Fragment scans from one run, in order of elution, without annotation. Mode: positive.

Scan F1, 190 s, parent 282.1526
over 10%	264.1385	282.1495
up to 10%	157.0887	158.0648	168.0782	172.0764	180.0785	184.0740	194.0972	195.1038	197.0843	208.1125	210.0916	211.0983	222.0944	223.0999	224.1427	225.1522	226.0876	236.1086	236.1450	237.1152	237.1465	239.1603	246.1277	252.1379	254.1530	265.1385

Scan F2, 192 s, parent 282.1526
over 10%	264.1372	282.1495
up to 10%	157.0872	168.0806	172.0760	194.0949	195.1022	197.1215	208.0795	208.1107	210.0891	211.0945	214.0981	220.1170	221.1163	223.0969	224.1425	225.1499	226.0881	234.1246	236.1043	236.1421	237.1438	238.1198	252.1392	254.1211	254.1527	265.1393

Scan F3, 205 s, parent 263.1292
over 10%	172.0644	179.1110	181.0876	182.0977	191.0738	192.0485	194.0958	195.1050	196.1226	207.1036	208.9755	209.0863	210.0916	213.8683	218.0950	219.0972	220.1109	238.1669	248.1444	263.1270

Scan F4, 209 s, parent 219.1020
over 10%	219.0997
up to 10%	91.0498	119.0706	119.0858	123.0796	134.0945	139.9743	143.0907	144.0431	174.0604	198.0662

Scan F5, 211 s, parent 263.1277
over 10%	121.0996	170.0986	181.0864	182.0975	194.0972	195.1034	196.1089	202.0465	206.1063	210.0883	220.1111	228.1030	230.0871	236.1388	238.1555	246.1267	248.1421	261.1057	261.1339	263.1267

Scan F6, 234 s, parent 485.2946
over 10%	183.1337	184.1009	185.1215	227.1448	237.1198	244.1001	251.1414	253.1516	305.1617	319.2388	337.2519	412.2809	413.2700	430.2918	431.2953	448.3007	449.3120	466.3176	470.2851	482.2759	483.2407

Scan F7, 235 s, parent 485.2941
over 10%	123.0392	158.0794	199.1099	199.1548	211.1414	248.1297	258.1614	259.1267	285.1164	288.1796	337.2540	338.2535	356.2608	365.1787	406.1741	412.2856	413.2770	430.2872	431.2896	437.3653	448.3074	449.3038	466.3123	467.3162	470.2873	471.2908	482.6993	485.2951

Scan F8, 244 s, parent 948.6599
over 10%	412.2881	413.2802	430.2913	466.3131	488.2977	489.3036	931.6238
up to 10%	337.2494	342.2232	431.3055	448.3052	467.3198	468.3139	483.3295	488.3636	717.9571	932.6094	933.6313

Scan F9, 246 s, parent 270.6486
over 10%	105.0704	107.0830	113.9659	119.0842	123.0464	133.1071	143.0878	147.0520	157.1014	159.0777	159.1183	165.1300	173.1314	181.0857	186.9317	189.0878	210.1557	229.1138	231.1326	233.1501	236.1648	244.1295	253.1341	253.1799	262.1419	262.2993	268.1308	268.1607

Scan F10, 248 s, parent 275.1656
over 10%	74.8774	105.0010	113.9828	123.0819	131.0826	145.0996	147.1156	158.0578	161.1327	168.0897	181.1100	212.1703	231.1439	235.1233	244.1290	244.1685	245.1266	253.1383	254.1299	260.1517	262.1455	273.1083	273.1824	275.1645

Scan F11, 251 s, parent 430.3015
over 10%	133.0975	143.0881	147.0824	158.0813	159.1144	183.1118	185.1298	194.1073	209.1321	227.1453	241.1557	319.2440	337.2527	338.2598	412.2860	413.2885	414.2919	430.2953
up to 10%	119.0817	157.0964	171.1157	211.1476	213.1639	228.1455	239.1771	263.1770	295.2393	428.2610

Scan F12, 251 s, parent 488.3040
over 10%	488.3000
up to 10%	133.1004	180.1105	187.1496	199.1485	209.1327	211.1500	227.1462	319.2425	337.2528	338.2588	339.2570	412.2852	413.2742	414.2722	430.2946	431.2973	448.3079	458.2524	466.3163	470.2891	471.2914	474.2624	476.7825	485.2904	485.7903	486.2524	486.2943

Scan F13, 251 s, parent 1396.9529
over 10%	412.2855	413.2900	430.2950	431.2972	448.3058	449.3083	466.3170	467.3200	931.6238	932.6273	933.6383
up to 10%	337.2546	469.3386	934.6188

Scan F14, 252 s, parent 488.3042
over 10%	488.2980
up to 10%	121.0696	158.0803	159.1184	200.1553	205.1281	209.1271	214.1665	249.1473	319.2409	337.2510	338.2557	412.2857	413.2691	414.2755	430.2950	431.3012	448.3021	460.2847	466.3254	470.2819	471.1598	474.2495	476.2924	485.2918	485.7897	486.2492	486.7959

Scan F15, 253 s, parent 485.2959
over 10%	93.0699	100.0038	152.1140	191.1208	198.1152	198.1422	209.1311	210.1349	213.1628	227.1418	227.1818	241.1984	319.2401	333.6762	335.1746	337.2526	380.2288	412.2832	413.2780	430.2923	431.3008	448.3112	449.3097	466.3165	467.3248	470.2872	476.2784	483.2867

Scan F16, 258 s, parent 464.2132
over 10%	119.0592	134.0583	195.0893	212.1150	227.1418	270.1243	271.1280	313.1453	337.2502	371.1502	412.2838	464.2080
up to 10%	125.0978	171.1159	199.1438	207.1006	209.1277	213.1176	220.0866	296.1125	309.1287	314.1479	319.2376	348.2088	372.1551	430.2964	431.3010	461.2528

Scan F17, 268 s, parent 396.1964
over 10%	103.0528	105.0675	106.0715	121.1009	123.0798	124.1143	140.1067	142.1119	151.0348	158.1193	160.0768	163.8378	172.1306	176.1553	188.1273	190.1075	194.0372	207.0593	209.1293	249.1784	281.1040	333.1663	359.2192	375.1805	376.2092	393.2147	394.1463	394.2138

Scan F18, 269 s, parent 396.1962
over 10%	172.1290	376.2106	393.2253	396.1919
up to 10%	95.0844	103.0223	105.0742	135.0797	139.0557	140.1071	141.1106	149.0995	158.1137	167.1509	174.0683	184.0956	193.0820	195.0874	209.0414	225.0361	248.1084	263.0959	322.1089	358.2073	367.1703	377.2055	379.2090	394.2069

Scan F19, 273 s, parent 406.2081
over 10%	105.0708	107.0847	119.0625	123.0820	140.1074	195.0921	196.0975	212.1182	213.1234	374.2097	404.1878	406.2025
up to 10%	94.0644	117.0697	121.1009	122.1048	127.0564	158.1187	164.1461	172.1329	220.0865	257.2011	286.1325	302.2422	311.1353	357.2037	375.2145	388.2306

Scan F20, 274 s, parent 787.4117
over 10%	396.1910	397.1888	398.1894	414.2015	415.2065	416.1985
up to 10%	232.0791	236.1197	394.2232	399.1922	417.2092	768.3962

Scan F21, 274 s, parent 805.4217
over 10%	414.2021	415.2043	416.1994
up to 10%	417.2026

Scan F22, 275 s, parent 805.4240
over 10%	414.2022	415.2053	416.1986
up to 10%	417.2016	428.2216

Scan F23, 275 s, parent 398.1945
over 10%	395.2198	396.1911	398.1901
up to 10%	107.0878	140.1034	141.1117	151.0976	158.1260	159.1121	168.0750	223.1220	335.2217	377.2077	385.7747	395.2797	395.3455

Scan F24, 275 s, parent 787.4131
over 10%	396.1908	397.1916	398.1906	414.2010	415.2030	416.1989
up to 10%	236.1271	378.1847	399.1915	399.2492	412.1920	414.2606	417.2019	428.2292

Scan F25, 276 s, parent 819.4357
over 10%	405.2667	407.1967	411.2521	414.2014	415.2058	416.1988	428.2176	429.2186	430.2180	431.2247
up to 10%	151.0414	325.0714	356.1819	357.9256	368.1473	396.1856	396.2592	397.1928	410.1963	425.1950	430.1715	433.2845	437.1926	438.2044	501.7371	603.0674	617.6699	632.2205

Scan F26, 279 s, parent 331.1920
over 10%	105.0866	149.0946	155.0914	329.1719	331.1889
up to 10%	97.0602	105.0693	121.0615	121.0990	141.0943	147.0824	147.1183	156.0092	157.0782	164.0550	167.1070	191.0739	197.1325	199.1174	202.0392	211.0777	215.0887	255.1732	273.1938	298.1850	308.0634	315.1548

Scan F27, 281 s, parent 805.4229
over 10%	305.1763	396.1921	397.1889	398.1920	399.1918	409.2461	414.2020	415.2038	416.1965	417.2029	428.2162	429.2239	430.2117	431.2174	435.2318	437.1913
up to 10%	128.0896	197.1118	236.1379	391.2393	400.2126	413.2081	413.2608	417.2555	419.2934	430.1664	488.2225	660.2035

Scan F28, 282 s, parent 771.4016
over 10%	365.2293	396.1929	397.1889	398.1906	399.1934	437.1917
up to 10%	207.8445	248.1140	293.1071	335.2106	367.2532	377.2268	398.2751	401.2223	414.2129	415.1934	416.1966	428.2231	429.2179	439.2434	465.1024	536.2347	769.4178

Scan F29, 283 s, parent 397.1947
over 10%	397.1895
up to 10%	140.1050	155.1066	157.9029	164.0316	167.0427	168.0550	191.1451	195.0674	196.0894	219.1800	221.0536	248.1073	285.1360	322.1546	323.2217	325.1426	331.1906	341.1716	376.2126	383.2288	395.1855

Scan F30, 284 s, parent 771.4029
over 10%	396.1910	397.1904	398.1916	399.1905	437.1969
up to 10%	115.9749	289.1134	341.2073	364.0968	367.2398	400.1989	403.1940	413.2204	428.2197	430.2059	438.1967	493.1994	501.1042	537.7234	605.0529	751.7646	769.4091

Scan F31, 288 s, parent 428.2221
over 10%	131.0538	134.0984	137.0957	143.0046	145.0190	149.0583	151.0756	173.0928	199.0994	225.0700	225.1934	227.0616	228.1527	229.0969	257.0951	259.0866	263.1198	310.6902	311.1359	333.1434	353.1397	425.2881	426.1449	426.2630

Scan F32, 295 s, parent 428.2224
over 10%	428.2176
up to 10%	134.0934	172.1321	198.1009	261.1170	265.1082	297.1305	340.1224	426.2281

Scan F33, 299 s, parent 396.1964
over 10%	396.1907
up to 10%	109.1002	110.1075	162.1000	168.0161	173.1287	229.0850	277.1336	286.9326	302.1888	306.0874	320.1241	339.1954	340.1984	349.2241	382.1656

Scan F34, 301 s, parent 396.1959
over 10%	396.1910
up to 10%	107.0823	119.0827	137.0601	146.1082	151.0777	159.0818	173.1312	186.1059	197.0815	227.0592	251.1208	281.0186	307.1512	339.1884	393.2241	393.2595	394.2501

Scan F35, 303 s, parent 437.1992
over 10%	105.0683	437.1936
up to 10%	159.0922	173.0620	190.1598	243.0666	246.0916	296.1521	353.1682	372.0327	393.0591

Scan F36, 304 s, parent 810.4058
over 10%	437.1938	438.1985	439.1960
up to 10%	396.1938	397.1962	398.1905	635.2266

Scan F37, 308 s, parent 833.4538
over 10%	428.2177	429.2209	430.2153
up to 10%	431.2177

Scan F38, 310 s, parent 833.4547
over 10%	428.2198	429.2211	430.2164	431.2199

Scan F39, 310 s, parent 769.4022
over 10%	396.1915	397.1938	398.1890
up to 10%	399.1924	428.2185

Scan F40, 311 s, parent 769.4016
over 10%	396.1923	397.1941	398.1893
up to 10%	399.1931

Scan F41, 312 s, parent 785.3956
over 10%	396.1904	397.1902	398.1913	412.1810	428.2172
up to 10%	364.1568	378.2434	379.2910	383.2209	399.1951	410.2260	411.2175	413.2579	430.2231

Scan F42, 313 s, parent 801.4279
over 10%	396.1914	397.1932	398.1881	428.2176	429.2208	430.2124
up to 10%	431.2165

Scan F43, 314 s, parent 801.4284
over 10%	396.1910	397.1928	398.1914	428.2173	429.2215	430.2148
up to 10%	431.2191

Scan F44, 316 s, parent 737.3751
over 10%	396.1913	397.1941	398.1887
up to 10%	140.1031

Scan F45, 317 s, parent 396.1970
over 10%	396.1919
up to 10%	159.1099	166.1219	225.0755	237.1470	294.2593	320.2243	323.1600	339.1158	340.1149	343.0526	354.8139	357.1216	358.1949	376.1412	383.0234	393.6823	394.1782	394.2669

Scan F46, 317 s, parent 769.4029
over 10%	396.1927	397.1949	398.1901
up to 10%	399.1926

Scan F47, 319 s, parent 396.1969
over 10%	396.1927
up to 10%	140.1079	143.0834	193.0876	240.1023	266.1537	338.0574	357.1401	367.6726	378.1822	380.1827	393.6877	394.1805	394.6916

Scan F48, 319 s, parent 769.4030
over 10%	396.1928	397.1948	398.1902
up to 10%	399.1928

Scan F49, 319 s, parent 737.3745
over 10%	396.1914	397.1932	398.1891
up to 10%	356.1949	399.1907

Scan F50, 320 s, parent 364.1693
over 10%	140.1072	364.1664
up to 10%	116.9837	117.0697	141.1118	153.0639	162.0885	241.8064	251.1385	362.1543	362.2538

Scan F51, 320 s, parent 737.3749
over 10%	396.1916	397.1941	398.1906
up to 10%	364.1694	399.1885	437.2029

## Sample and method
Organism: Cyanobacteria
Mass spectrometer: maXis
Preparation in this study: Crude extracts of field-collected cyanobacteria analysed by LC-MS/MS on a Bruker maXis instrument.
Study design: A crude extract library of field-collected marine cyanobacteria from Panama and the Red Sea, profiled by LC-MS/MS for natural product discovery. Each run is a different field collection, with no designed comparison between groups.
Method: maXis LC-MS/MS
Material: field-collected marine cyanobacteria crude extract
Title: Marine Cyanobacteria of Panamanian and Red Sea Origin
